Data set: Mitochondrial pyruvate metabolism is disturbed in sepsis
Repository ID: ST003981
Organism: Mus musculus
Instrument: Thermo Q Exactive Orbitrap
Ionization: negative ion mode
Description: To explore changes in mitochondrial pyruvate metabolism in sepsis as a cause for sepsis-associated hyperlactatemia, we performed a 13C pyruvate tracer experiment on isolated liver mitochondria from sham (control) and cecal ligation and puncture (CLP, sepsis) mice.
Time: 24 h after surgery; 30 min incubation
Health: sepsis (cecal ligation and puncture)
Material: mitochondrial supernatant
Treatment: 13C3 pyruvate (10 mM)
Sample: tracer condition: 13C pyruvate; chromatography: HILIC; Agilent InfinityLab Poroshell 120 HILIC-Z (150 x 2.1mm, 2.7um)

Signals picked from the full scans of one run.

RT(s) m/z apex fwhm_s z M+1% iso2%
306 276.051 9.7e5 47 - - -
306 466.029 3.9e5 45 - - -
306 208.074 3.8e5 7 - - -
307 208.070 2.1e6 25 - - -
307 156.103 3.0e6 197 - - -
308 116.928 9.4e6 6 - - -
308 208.073 5.2e5 28 - - -
310 79.957 3.1e6 13 - - -
310 208.071 7.3e5 25 - - -
312 236.970 5.6e6 12 - - -
314 99.009 9.1e5 9 - - -
315 116.928 1.1e7 7 - - -
316 235.973 1.2e7 6 - - -
316 147.030 3.3e5 31 - - -
316 161.045 3.1e6 12 - - -
317 208.059 1.7e6 17 - - -
320 304.051 6.5e5 46 - - -
320 372.069 3.6e5 45 - - -
321 208.060 1.5e6 15 - - -
326 236.970 6.4e6 5 - - -
326 290.067 4.4e6 20 - - -
326 161.045 3.2e6 83 - - -
327 156.103 3.4e6 26 - - -
328 382.028 3.8e5 28 - - -
333 155.002 4.9e6 26 - - -
335 147.030 3.3e5 6 - - -
344 155.002 5.2e6 10 - - -
344 113.024 2.2e6 44 - - -
356 176.093 3.3e5 352 - - -
358 147.030 3.2e5 40 - - -
359 194.905 9.0e5 38 - - -
367 156.103 5.4e6 68 1 9 -
367 114.056 2.9e6 369 - - -
369 155.002 5.7e6 24 - - -
372 202.987 8.6e5 170 - - -
375 158.119 8.4e6 7 1 9 -
375 240.121 7.3e5 6 - - -
375 334.079 4.8e5 7 - - -
376 335.077 8.4e5 7 1 13 -
376 176.950 3.9e5 115 - - -
376 193.082 4.1e5 146 - - -
377 222.955 5.9e5 114 - - -
379 177.968 2.2e6 125 - - -
379 257.924 5.7e5 94 - - -
379 369.923 4.4e5 86 - - -
382 155.002 6.5e6 12 - - -
382 221.957 2.7e6 125 - - -
382 220.960 1.6e6 122 - - -
383 174.954 1.1e6 124 - - -
385 147.030 3.4e5 22 - - -
386 370.921 4.2e5 87 - - -
387 447.901 5.2e5 102 - - -
387 410.936 3.4e5 158 - - -
392 113.024 2.1e6 35 - - -
394 448.899 4.9e5 103 - - -
399 112.098 9.8e5 8 - - -
399 156.087 4.0e5 8 - - -
399 156.085 1.8e6 8 - - -
399 274.029 9.3e5 8 - - -
399 179.073 9.2e5 8 - - -
399 239.094 7.3e5 8 - - -
399 273.031 6.0e5 7 - - -
399 139.081 4.4e5 8 - - -
400 155.079 4.0e5 7 - - -
400 138.074 3.7e5 8 - - -
403 121.029 1.9e6 300 - - -
404 155.002 7.4e6 18 - - -
404 210.999 4.5e5 372 - - -
405 308.206 3.3e5 171 - - -
407 147.030 3.2e5 11 - - -
408 184.896 9.8e5 160 - - -
413 113.024 2.0e6 2 - - -
413 155.002 7.1e6 10 - - -
419 115.921 4.2e6 153 - - -
419 280.175 6.2e5 197 - - -
419 98.061 5.1e5 198 - - -
419 308.170 3.8e5 156 - - -
419 155.002 7.8e6 5 - - -
420 353.941 8.4e5 161 - - -
423 303.960 1.7e6 139 - - -
423 384.964 3.3e5 143 - - -
426 302.962 1.0e6 126 - - -
427 271.939 5.2e6 66 - - -
427 316.120 8.1e5 199 - - -
430 115.921 4.5e6 12 - - -
430 156.103 3.9e6 29 - - -
431 208.950 4.8e6 65 - - -
431 304.957 4.4e5 119 - - -
432 132.067 5.6e5 209 - - -
432 155.002 8.3e6 13 - - -
432 217.002 5.7e6 72 - - -
432 103.040 4.3e6 56 - - -
432 101.024 3.5e6 336 - - -
432 96.970 2.6e6 59 - - -
435 147.030 3.9e5 14 - - -
440 155.002 8.9e6 9 - - -
440 156.103 4.0e6 97 - - -
440 140.108 2.7e6 220 1 9 -
440 183.898 5.2e5 112 - - -
441 211.919 4.9e5 160 - - -
444 155.002 9.1e6 3 - - -
446 385.962 3.6e5 139 - - -
447 234.969 3.1e5 17 - - -
448 322.185 1.7e6 209 - - -
450 187.010 3.3e5 182 - - -
451 368.152 5.9e5 140 - - -
455 140.986 7.0e5 184 - - -
457 209.004 3.8e5 191 - - -
458 306.191 4.2e5 214 - - -
468 262.165 1.0e6 204 - - -
475 345.274 3.5e5 66 - - -
475 234.969 3.3e5 24 - - -
479 155.002 1.1e7 34 - - -
479 234.970 3.3e5 23 - - -
483 354.175 3.5e5 193 - - -
483 318.227 1.2e6 90 - - -
488 99.006 3.2e5 103 - - -
489 95.025 3.3e5 302 - - -
490 159.122 5.9e5 86 - - -
491 301.129 4.0e5 124 - - -
494 147.020 1.2e6 476 - - -
496 338.141 4.5e5 59 - - -
497 326.109 1.5e6 7 1 13 -
497 134.047 1.0e6 8 - - -
500 338.199 4.8e5 114 - - -
500 158.119 6.7e6 100 - - -
500 207.952 7.6e5 160 - - -
500 156.001 7.5e5 111 - - -
500 240.121 6.6e5 76 - - -
500 130.087 6.2e5 92 - - -
500 236.991 5.4e5 99 - - -
500 280.167 4.0e5 75 - - -
501 300.126 3.9e6 126 1 9 -
501 234.969 3.9e5 17 - - -
502 117.929 5.0e6 81 - - -
502 94.981 3.1e6 84 - - -
502 113.024 2.5e6 120 - - -
502 223.950 3.8e5 114 - - -
502 236.870 3.3e5 47 - - -
504 234.872 5.6e5 49 - - -
504 202.145 3.3e5 34 - - -
505 172.958 1.6e6 81 - - -
505 156.005 3.4e5 86 - - -
507 178.973 1.2e6 76 - - -
507 201.025 4.0e6 93 - - -
507 305.022 9.3e5 57 - - -
507 172.134 9.1e5 34 - - -
507 238.869 7.0e5 52 - - -
507 237.870 5.6e5 56 - - -
507 154.947 3.8e5 53 - - -
507 239.871 3.5e5 52 - - -
507 234.981 3.4e5 111 - - -
509 240.870 9.0e5 56 - - -
509 203.023 5.6e5 81 - - -
510 99.009 1.6e6 215 - - -
510 234.969 4.0e5 10 - - -
510 171.986 3.3e5 32 - - -
511 139.038 5.4e5 40 - - -
511 242.872 3.8e5 39 - - -
513 141.014 3.5e5 52 - - -
513 116.926 3.3e5 47 - - -
515 156.991 9.3e5 92 - - -
515 221.955 7.6e5 123 - - -
515 102.056 3.3e5 213 - - -
516 130.944 5.6e6 41 - - -
516 183.027 5.6e5 54 - - -
516 156.998 5.0e5 106 - - -
516 188.017 3.6e5 32 - - -
516 185.043 4.1e6 51 - - -
516 283.027 8.0e5 77 - - -
516 134.895 4.2e5 25 - - -
516 194.906 3.4e5 29 - - -
517 153.056 1.5e6 67 - - -
517 267.045 4.2e5 41 - - -
517 335.077 8.0e5 89 - - -
518 401.129 1.1e6 96 - - -
518 318.978 7.9e5 107 - - -
518 393.961 4.7e5 162 - - -
518 222.953 4.1e5 114 - - -
518 174.947 3.3e5 126 - - -
518 209.947 3.2e5 160 - - -
518 288.898 3.2e5 29 - - -
519 169.012 1.9e6 43 - - -
519 143.991 1.2e6 46 - - -
519 157.012 1.1e6 23 - - -
519 261.028 4.4e5 35 - - -
519 234.969 3.9e5 14 - - -
519 209.953 3.4e5 82 - - -
519 345.970 3.3e5 32 - - -
519 235.978 3.3e6 174 - - -
519 223.019 2.9e6 81 - - -
519 398.981 1.4e6 110 - - -
519 290.952 1.1e6 146 - - -
519 161.914 7.8e5 32 - - -
519 240.968 7.8e5 131 - - -
519 177.958 3.3e5 133 - - -
520 481.982 4.2e5 54 - - -
520 264.965 3.5e5 34 - - -
520 400.976 5.9e5 88 - - -
520 237.977 4.6e5 115 - - -
